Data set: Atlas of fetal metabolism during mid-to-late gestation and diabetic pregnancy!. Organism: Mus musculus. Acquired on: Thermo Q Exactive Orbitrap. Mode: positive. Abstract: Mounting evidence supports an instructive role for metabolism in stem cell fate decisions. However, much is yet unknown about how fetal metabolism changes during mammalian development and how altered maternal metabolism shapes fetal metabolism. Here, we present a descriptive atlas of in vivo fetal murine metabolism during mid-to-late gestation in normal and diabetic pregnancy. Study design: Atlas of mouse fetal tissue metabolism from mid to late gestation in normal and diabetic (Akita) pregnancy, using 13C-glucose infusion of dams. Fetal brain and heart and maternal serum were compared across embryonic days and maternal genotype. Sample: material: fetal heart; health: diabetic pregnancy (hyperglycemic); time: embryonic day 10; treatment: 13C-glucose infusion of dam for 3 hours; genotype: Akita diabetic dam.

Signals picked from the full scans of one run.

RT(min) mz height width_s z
11.98 150.0268 5.8e3 171 -
11.98 244.2270 5.6e3 61 -
11.98 153.0911 5.5e3 167 -
11.98 159.1493 5.3e3 80 -
11.98 264.1593 5.3e3 87 -
11.98 242.1580 4.4e3 49 -
11.98 384.2209 4.2e3 38 -
12.04 191.0768 1.9e5 27 1
12.04 147.1319 9.7e4 20 -
12.04 147.1599 8.5e4 20 -
12.04 251.1352 6.9e4 27 1
12.04 209.0749 6.3e4 27 1
12.04 266.0788 4.3e4 24 -
12.04 147.1178 3.8e4 24 -
12.04 213.0944 3.1e4 51 -
12.04 147.1375 2.8e4 24 -
12.04 315.1584 2.7e4 24 -
12.04 147.0900 2.6e4 24 -
12.04 231.0693 2.5e4 27 -
12.04 147.1208 2.5e4 20 -
12.04 225.0525 2.2e4 27 -
12.04 207.0509 2.1e4 27 -
12.04 249.0673 2.1e4 27 -
12.04 363.0464 1.4e4 27 -
12.04 447.0343 1.3e4 24 -
12.04 147.0986 1.3e4 20 -
12.04 244.0969 1.2e4 24 -
12.04 351.0457 1.1e4 24 -
12.04 380.1702 1.1e4 24 -
12.04 285.0693 9.8e3 27 -
12.04 165.0706 7.8e3 361 -
12.04 250.1014 7.3e3 20 -
12.04 144.1385 6.8e3 385 -
12.04 426.0476 6.4e3 17 -
12.04 342.1699 6.4e3 329 -
12.04 332.0511 6.4e3 20 -
12.04 200.1646 6.3e3 98 -
12.04 267.0594 6.2e3 17 -
12.04 214.1803 5.6e3 70 -
12.04 536.1652 5.0e3 52 -
12.04 184.1811 4.9e3 70 -
12.04 119.0859 4.6e3 73 -
12.04 154.0864 4.2e3 28 -
12.10 148.1100 7.7e4 24 -
12.10 293.2182 7.1e4 14 -
12.10 267.1128 6.7e4 27 1
12.10 191.1027 6.5e4 24 -
12.10 226.0863 5.6e4 24 -
12.10 173.1094 5.3e4 27 -
12.10 212.0598 5.1e4 17 -
12.10 315.1877 4.9e4 20 1
12.10 210.1088 4.6e4 27 -
12.10 84.0815 4.0e4 24 -
12.10 212.0120 3.7e4 38 -
12.10 369.0561 3.5e4 24 -
12.10 315.2002 3.2e4 17 -
12.10 331.1650 3.1e4 17 -
12.10 185.0688 3.1e4 20 -
12.10 129.1025 2.7e4 20 -
12.10 337.1816 2.3e4 17 -
12.10 337.1702 1.9e4 17 -
12.10 347.0742 1.7e4 24 -
12.10 353.1472 1.7e4 20 -
12.10 174.1239 1.7e4 17 -
12.10 359.1643 1.7e4 17 -
12.10 195.0919 1.5e4 24 -
12.10 469.0162 1.5e4 20 -
12.10 207.0921 1.5e4 24 -
12.10 273.0684 1.4e4 24 -
12.10 228.1189 1.2e4 17 -
12.10 395.0527 1.2e4 27 -
12.10 317.0752 1.2e4 21 -
12.10 551.0081 1.1e4 21 -
12.10 291.0238 9.4e3 24 -
12.10 225.0903 8.0e3 20 -
12.10 172.1126 7.2e3 21 -
12.10 529.0258 6.9e3 17 -
12.10 329.0639 6.6e3 17 -
12.10 373.0706 6.4e3 21 -
12.10 368.0600 6.4e3 24 -
12.10 111.0921 6.3e3 100 -
12.10 100.0398 5.6e3 243 -
12.10 75.1005 5.5e3 94 -
12.10 118.0728 5.5e3 274 -
12.10 129.0912 4.6e3 45 -
12.10 167.1544 4.5e3 91 -
12.10 129.0661 4.4e3 34 -
12.10 137.0250 4.2e3 89 -
12.10 83.0610 4.1e3 82 -
12.15 147.0674 2.9e4 24 -
12.15 147.1032 2.1e4 17 -
12.15 212.0815 1.8e4 229 -
12.15 147.1247 1.6e4 20 -
12.15 147.0873 1.5e4 17 -
12.15 473.0303 1.2e4 17 -
12.15 291.0789 1.1e4 24 -
12.15 261.1062 9.4e3 24 -
12.15 295.0935 9.2e3 27 -
12.15 385.0294 9.1e3 17 -
12.15 112.0761 9.1e3 48 -
12.15 147.1275 7.1e3 21 -
12.15 198.1491 6.9e3 340 -
12.15 139.1118 6.5e3 398 -
12.15 577.0032 6.1e3 21 -
12.15 239.0983 6.1e3 24 -
12.15 391.0257 6.0e3 24 -
12.15 421.3219 5.9e3 298 -
12.15 370.2335 5.6e3 254 -
12.15 396.1473 5.3e3 14 -
12.15 215.1576 4.5e3 89 -
12.15 353.2070 4.4e3 136 -
12.21 147.0949 6.3e4 24 -
12.21 330.2023 4.4e3 49 -
12.27 115.0869 5.1e3 37 -
12.32 157.1225 8.6e3 426 -
12.32 504.3235 6.9e3 30 -
12.32 308.0910 4.1e3 14 -
12.44 212.1178 7.1e3 83 -
12.44 461.9467 5.5e3 40 -
12.44 206.1026 5.0e3 163 -
12.44 116.1074 4.7e3 191 -
12.44 227.1389 3.9e3 48 -
12.50 175.0567 7.2e4 20 -
12.50 212.1309 3.7e4 44 -
12.50 495.9342 6.3e3 83 -
12.50 243.9906 6.1e3 94 -
12.50 357.9731 6.1e3 124 -
12.50 317.0271 6.0e3 62 -
12.50 189.1231 5.8e3 197 -
12.50 215.1027 5.3e3 79 -
12.50 161.0962 4.5e3 17 -
12.50 221.0742 4.4e3 159 -
12.50 272.2584 4.4e3 111 -
12.50 258.2429 4.3e3 40 -
12.55 175.1452 1.0e5 17 -
12.55 175.1799 6.2e4 17 -
12.55 175.1269 6.1e4 27 -
12.55 175.1254 5.3e4 10 -
12.55 175.1288 2.4e4 30 -
12.55 254.0923 2.3e4 20 -
12.55 237.0811 1.5e4 23 -
12.55 386.2068 1.5e4 24 -
12.55 175.1354 1.5e4 27 -
12.55 184.9662 9.5e3 142 -
12.55 366.9173 7.4e3 86 -
12.55 200.1283 7.3e3 388 -
12.55 216.1233 7.0e3 184 -
12.55 500.8900 6.9e3 90 -
12.55 276.0742 6.6e3 23 -
12.55 157.1087 5.9e3 20 -
12.55 354.2848 5.7e3 118 -
12.55 191.1643 5.6e3 190 -
12.55 296.2583 5.6e3 117 -
12.55 365.9207 5.5e3 62 -
12.55 288.9400 5.4e3 76 -
12.55 197.1536 4.4e3 47 -
12.55 255.2320 4.2e3 55 -
12.61 164.0670 1.9e5 378 1
12.61 176.1165 1.6e5 27 1
12.61 197.1010 1.4e5 23 1
12.61 158.0926 5.7e4 24 -
12.61 219.0829 3.7e4 23 -
12.61 219.1088 3.2e4 20 -
12.61 238.1148 2.9e4 27 -
12.61 70.0653 1.9e4 17 -
12.61 304.2481 1.6e4 455 -
12.61 130.0977 1.5e4 37 -
12.61 212.1374 1.5e4 75 -
12.61 201.1160 1.4e4 23 -
12.61 213.0749 1.1e4 20 -
12.61 300.9285 9.3e3 142 -
12.61 202.1073 7.5e3 204 -
12.61 417.9571 7.0e3 83 -
12.61 180.1020 6.7e3 212 -
12.61 235.0567 6.6e3 13 -
12.61 210.9628 6.0e3 55 -
12.61 190.1440 6.0e3 268 -
12.61 331.0021 6.0e3 347 -
12.61 220.1777 5.9e3 185 -
12.61 187.1079 5.9e3 316 -
12.61 444.8942 5.9e3 83 -
12.61 183.0250 5.8e3 79 -
12.61 113.0601 5.7e3 315 -
12.61 295.1190 5.4e3 13 -
12.61 112.0510 5.3e3 232 -
12.61 166.0503 5.3e3 76 -
12.61 149.0599 5.3e3 146 -
12.61 169.0860 5.1e3 253 -
12.61 315.1493 5.1e3 93 -
12.61 124.0439 5.1e3 97 -
12.61 150.9958 5.0e3 58 -
12.61 390.9639 4.9e3 104 -
12.61 147.9837 4.7e3 44 -
12.61 242.1580 4.7e3 20 -
12.61 138.0663 4.7e3 257 -
12.61 183.1381 4.6e3 48 -
12.61 316.0688 4.3e3 48 -
12.61 182.0095 4.1e3 44 -
12.61 236.1127 3.7e3 40 -
12.66 175.1129 6.6e4 23 -
